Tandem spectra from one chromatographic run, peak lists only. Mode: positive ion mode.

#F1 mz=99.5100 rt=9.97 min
m/e          intensity
97.0098      999
88.0227      851
97.0301      389
98.0060      388
88.0031      278
79.0186      191
82.0127      148
89.0186      137
79.9995      127

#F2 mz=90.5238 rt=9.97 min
m/e          intensity
88.0226      999
79.0170      634
88.0036      264

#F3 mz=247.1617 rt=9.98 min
m/e          intensity
124.0861     999
237.9362     193
133.9692     176
201.0005     166
124.1249     153
228.9473     148
234.9465     140
84.9596      132
190.0803     129
225.8639     128
230.9399     128
243.9302     128
247.1635     128
155.9736     123
224.9414     102
229.9884     98
224.9641     70
243.8722     60
213.1684     40
208.7644     31
213.7912     28

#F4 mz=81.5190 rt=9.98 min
m/e          intensity
79.0183      999

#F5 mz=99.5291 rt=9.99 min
m/e          intensity
88.0232      999
97.0290      518
79.0175      292
87.0061      246
96.0066      129
97.0082      129
91.0271      82
90.0058      60
98.0084      55
90.0152      47
97.1201      33
84.9337      26
95.1035      25

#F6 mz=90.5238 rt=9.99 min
m/e          intensity
88.0235      999
79.0182      548
88.5258      403
90.5245      108
79.5213      96
87.8625      81

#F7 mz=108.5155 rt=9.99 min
m/e          intensity
87.0022      999
96.0078      779
77.9980      539
98.0152      536
90.9466      451
97.0279      296
74.9361      206
86.0037      45

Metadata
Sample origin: Homo sapiens
Instrument: maXis
Preparation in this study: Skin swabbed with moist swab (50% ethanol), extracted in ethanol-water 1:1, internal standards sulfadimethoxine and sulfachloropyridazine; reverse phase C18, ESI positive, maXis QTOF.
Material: facial skin swab
Method: C18 reverse phase, ESI positive, maXis
Extract: ethanol-water 1:1
Clinical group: healthy
Project: Shiseido skin samples
